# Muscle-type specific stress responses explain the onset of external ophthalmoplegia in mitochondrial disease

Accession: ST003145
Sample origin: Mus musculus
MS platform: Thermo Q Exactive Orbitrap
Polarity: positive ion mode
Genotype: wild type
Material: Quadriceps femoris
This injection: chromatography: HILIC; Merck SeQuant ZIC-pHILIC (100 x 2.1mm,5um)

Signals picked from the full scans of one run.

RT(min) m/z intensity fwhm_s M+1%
3.76 455.228 9.8e4 8 -
3.78 215.139 1.8e6 14 -
3.78 183.042 4.0e5 7 -
3.78 151.097 1.5e5 41 -
3.78 251.106 1.5e5 6 -
3.78 320.243 1.3e5 20 -
3.78 167.074 1.2e5 4 -
3.78 228.196 1.0e5 44 -
3.78 233.092 9.7e4 6 -
3.78 216.123 9.7e4 8 -
3.79 126.055 9.0e5 7 -
3.79 142.072 5.9e5 7 -
3.79 208.133 4.6e5 8 -
3.79 140.082 4.4e5 7 -
3.79 86.060 4.0e5 33 -
3.79 138.066 3.7e5 102 -
3.79 176.092 3.2e5 11 -
3.79 159.065 2.9e5 6 -
3.79 531.277 2.5e5 13 25
3.79 186.222 1.3e5 8 -
3.79 170.092 1.2e5 9 -
3.79 427.197 1.1e5 7 -
3.79 257.175 1.1e5 6 -
3.79 282.142 1.1e5 13 -
3.79 196.080 1.1e5 21 -
3.79 297.167 1.0e5 5 -
3.79 108.044 8.8e4 6 -
3.79 531.819 8.7e4 15 -
3.79 169.097 8.7e4 6 -
3.79 277.176 8.4e4 12 -
3.81 82.053 1.9e6 8 -
3.81 106.086 1.4e6 5 7
3.81 224.128 1.2e6 145 -
3.81 149.071 5.0e5 7 -
3.81 168.066 4.8e5 8 -
3.81 163.112 2.4e5 68 -
3.81 228.232 1.9e5 41 -
3.81 99.092 1.3e5 21 -
3.81 191.111 1.1e5 72 -
3.81 101.060 1.0e5 12 -
3.81 427.229 9.2e4 9 -
3.81 553.259 8.4e4 9 -
3.81 150.091 8.2e4 11 -
3.83 231.080 9.7e5 11 -
3.83 124.039 3.0e5 8 -
3.83 290.196 1.6e5 14 -
3.83 203.103 1.1e5 12 -
3.83 212.084 8.5e4 7 -
3.83 174.076 8.3e4 11 -
3.83 117.066 7.8e4 14 -
3.85 106.086 1.8e6 6 5
3.85 156.063 5.5e5 8 -
3.85 247.129 2.3e5 13 -
3.85 302.150 1.4e5 15 -
3.87 116.071 1.6e6 11 5
3.87 244.154 1.0e6 12 14
3.87 174.113 7.1e5 11 -
3.87 156.102 4.7e5 12 9
3.87 252.109 3.0e5 11 -
3.87 157.086 2.6e5 14 -
3.87 338.342 2.5e5 38 -
3.87 139.073 2.3e5 9 -
3.87 151.061 2.0e5 9 -
3.87 212.102 1.8e5 12 -
3.89 139.075 2.5e5 12 -
3.89 199.073 2.4e5 11 -
3.89 129.078 1.9e5 13 -
3.89 143.082 1.9e5 19 -
3.91 266.139 2.8e5 13 -
3.91 170.081 1.7e5 25 -
3.91 109.032 1.2e5 7 -
3.91 128.954 1.0e5 26 -
3.91 122.027 8.8e4 9 -
3.93 169.061 1.3e6 15 8
3.93 249.144 1.3e6 12 12
3.93 160.097 7.5e5 13 -
3.93 142.086 6.9e5 12 8
3.93 178.107 6.2e5 11 -
3.93 164.038 3.8e5 11 -
3.93 121.051 2.7e5 9 -
3.93 123.079 8.3e4 21 -
3.95 130.123 6.2e5 28 -
3.95 62.982 9.8e4 28 -
3.97 349.223 2.4e5 18 -
3.97 280.129 1.9e5 24 -
3.97 343.197 1.0e5 25 -
3.97 302.111 1.0e5 17 -
3.99 211.119 1.5e6 14 10
3.99 246.145 3.8e5 22 -
3.99 304.300 3.7e5 42 -
3.99 162.058 1.3e5 12 -
3.99 376.233 9.1e4 35 -
3.99 188.092 8.7e4 53 -
4.01 181.053 4.7e5 11 -
4.01 71.049 1.2e5 12 -
4.01 117.055 1.1e5 12 -
4.01 216.067 9.2e4 28 -
4.01 251.146 9.1e4 7 -
4.03 212.103 2.2e5 20 -
4.03 211.105 8.7e4 14 -
4.05 158.154 1.2e6 32 11
4.05 214.091 7.9e5 78 -
4.05 158.081 2.6e5 26 -
4.05 232.164 2.4e5 13 -
4.05 268.127 1.8e5 20 -
4.05 203.223 1.6e5 47 -
4.05 149.023 1.5e5 79 -
4.05 206.081 1.3e5 11 -
4.05 235.080 1.1e5 69 -
4.05 193.095 1.0e5 8 -
4.05 252.157 9.7e4 8 -
4.07 114.066 1.6e6 5 -
4.07 146.980 2.7e5 62 -
4.07 113.071 2.6e5 9 -
4.07 137.046 2.2e5 15 -
4.07 102.055 2.0e5 8 -
4.07 217.118 1.8e5 13 -
4.07 100.112 1.3e5 27 -
4.07 144.102 1.3e5 18 -
4.07 236.113 1.2e5 12 -
4.07 214.099 1.2e5 37 -
4.07 112.087 9.4e4 74 -
4.07 305.303 9.3e4 39 -
4.07 154.061 7.9e4 8 -
4.09 85.028 1.6e5 8 -
4.09 258.279 1.0e5 40 -
4.09 212.087 9.7e4 17 -
4.11 240.102 1.2e6 14 18
4.11 190.107 1.1e6 79 -
4.11 178.053 3.0e5 15 -
4.11 254.102 1.2e5 13 -
4.11 204.087 1.0e5 17 -
4.11 286.103 9.1e4 12 -
4.11 241.143 8.5e4 21 -
4.13 148.043 1.8e5 15 -
4.13 233.152 1.7e5 13 -
4.13 212.104 1.4e5 12 -
4.13 224.092 8.4e4 20 -
4.17 82.053 1.5e6 15 -
4.17 234.159 3.4e5 12 -
4.17 173.081 2.5e5 16 -
4.17 172.097 2.4e5 47 -
4.17 416.212 1.4e5 22 -
4.17 377.145 1.2e5 9 -
4.19 401.114 8.5e5 18 18
4.19 74.060 3.9e5 44 -
4.19 110.060 3.2e5 12 -
4.19 179.093 1.3e5 15 -
4.19 423.096 1.2e5 16 -
4.19 75.055 1.1e5 15 -
4.19 72.044 1.1e5 19 -
4.19 245.096 7.9e4 9 -
4.21 260.095 9.9e4 12 -
4.23 134.060 1.3e6 7 8
4.25 312.130 9.8e4 14 -
4.27 122.081 3.3e5 13 -
4.27 220.132 1.5e5 9 -
4.27 312.192 1.4e5 27 -
4.27 181.064 1.2e5 15 -
4.27 333.109 1.1e5 20 -
4.27 241.093 1.1e5 8 -
4.29 220.127 3.4e5 13 -
4.29 311.127 2.4e5 18 -
4.29 151.087 1.1e5 21 -
4.31 184.097 2.0e6 12 -
4.31 69.045 6.5e5 50 -
4.31 287.117 2.3e5 29 -
4.31 246.115 2.2e5 15 -
4.31 100.039 2.2e5 13 -
4.31 265.176 2.2e5 16 -
4.31 253.118 2.2e5 22 -
4.31 264.082 1.2e5 24 -
4.31 374.162 8.7e4 12 -
4.31 245.118 7.9e4 14 -
4.33 117.066 2.2e5 12 -
4.33 258.074 1.8e5 18 -
4.33 120.066 1.5e5 12 -
4.33 410.139 9.1e4 9 -
4.33 88.039 8.6e4 18 -
4.34 461.210 9.8e5 12 20
4.34 359.103 4.5e5 55 13
4.34 98.024 1.5e5 15 -
4.34 371.315 9.4e4 52 -
4.34 186.185 8.6e4 47 -
4.36 196.064 1.1e6 14 8
4.36 160.133 1.1e6 12 9
4.36 175.108 8.9e5 20 9
4.36 230.139 5.2e5 14 17
4.36 220.107 4.9e5 14 -
4.36 203.111 4.5e5 12 -
4.36 138.022 3.4e5 11 -
4.36 221.116 2.7e5 13 -
4.36 323.181 2.7e5 16 16
4.36 453.188 2.5e5 20 -
4.36 185.100 2.1e5 12 -
4.36 379.234 1.9e5 25 24
4.36 327.008 1.7e5 80 -
4.36 313.176 1.2e5 80 -
4.36 279.145 1.0e5 25 -
4.36 169.047 9.8e4 16 -
